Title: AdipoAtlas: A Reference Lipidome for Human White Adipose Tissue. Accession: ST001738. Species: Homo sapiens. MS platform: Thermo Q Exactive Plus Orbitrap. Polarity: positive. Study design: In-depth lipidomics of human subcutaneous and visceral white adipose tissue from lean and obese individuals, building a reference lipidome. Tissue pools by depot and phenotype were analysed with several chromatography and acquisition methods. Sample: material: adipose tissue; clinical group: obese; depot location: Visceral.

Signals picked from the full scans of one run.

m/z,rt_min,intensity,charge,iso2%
167.093,14.32,1.8e6,-,-
167.093,14.38,1.9e6,-,-
214.084,14.38,5.8e5,-,-
214.085,14.43,5.8e5,-,-
214.085,14.43,5.5e5,-,-
214.108,14.43,1.0e6,-,-
162.090,14.43,6.8e5,-,-
202.109,14.48,2.6e6,-,-
186.996,14.49,5.6e5,-,-
214.095,14.50,6.0e5,-,-
160.075,14.58,1.4e6,-,-
199.999,14.62,9.1e5,-,-
160.074,14.63,1.4e6,-,-
214.084,14.64,6.7e5,-,-
231.135,14.65,1.4e6,-,-
179.129,14.65,1.4e6,1,-
155.093,14.65,1.2e6,-,-
208.119,14.65,1.2e6,-,-
218.140,14.65,1.0e6,1,-
219.135,14.65,1.0e6,-,-
214.109,14.65,1.0e6,-,-
194.104,14.65,9.7e5,-,-
245.151,14.65,8.2e5,-,-
155.974,14.65,7.5e5,-,-
230.140,14.65,7.4e5,-,-
222.135,14.65,7.4e5,-,-
203.104,14.65,7.1e5,-,-
195.124,14.65,7.0e5,-,-
197.104,14.65,6.8e5,-,-
197.001,14.65,6.5e5,-,-
247.130,14.65,6.3e5,-,-
258.146,14.65,6.2e5,-,-
193.120,14.65,6.2e5,-,-
270.146,14.65,6.2e5,-,-
170.093,14.65,6.1e5,-,-
233.115,14.65,5.9e5,-,-
224.114,14.65,5.7e5,-,-
220.156,14.65,5.5e5,-,-
207.124,14.65,5.4e5,-,-
209.104,14.65,5.4e5,-,-
232.120,14.65,5.3e5,-,-
210.135,14.65,5.2e5,-,-
235.130,14.65,5.2e5,-,-
249.146,14.65,4.9e5,-,-
202.994,14.66,5.7e5,-,-
160.075,14.69,1.2e6,-,-
158.093,14.72,1.8e6,-,-
174.090,14.74,5.1e5,-,-
160.087,14.75,1.7e6,-,-
162.103,14.75,1.5e6,-,-
158.071,14.75,1.4e6,-,-
172.087,14.75,1.3e6,1,-
157.076,14.75,1.1e6,-,-
174.103,14.75,9.6e5,-,-
171.092,14.75,9.3e5,-,-
159.092,14.75,9.1e5,-,-
170.071,14.75,8.8e5,-,-
155.974,14.75,8.8e5,-,-
169.076,14.75,8.4e5,-,-
155.061,14.75,7.8e5,-,-
197.001,14.75,7.3e5,-,-
196.087,14.75,7.1e5,-,-
183.092,14.75,6.9e5,-,-
198.103,14.75,6.3e5,-,-
181.076,14.75,6.1e5,-,-
182.072,14.75,6.0e5,-,-
176.082,14.75,5.1e5,-,-
167.061,14.75,5.1e5,-,-
193.076,14.75,5.0e5,-,-
181.029,14.75,1.8e6,-,-
186.996,14.75,1.1e6,-,-
199.999,14.75,1.0e6,-,-
268.999,14.75,1.0e6,-,-
202.975,14.75,8.5e5,-,-
202.994,14.75,7.1e5,-,-
165.051,14.75,6.4e5,-,-
164.921,14.75,5.7e5,-,-
201.114,14.78,9.7e5,-,-
156.056,14.78,7.2e5,-,-
159.067,14.79,1.5e6,-,-
214.084,14.80,6.3e5,-,-
160.074,14.91,1.3e6,-,-
185.082,14.95,8.8e5,-,-
169.076,14.95,5.2e5,-,-
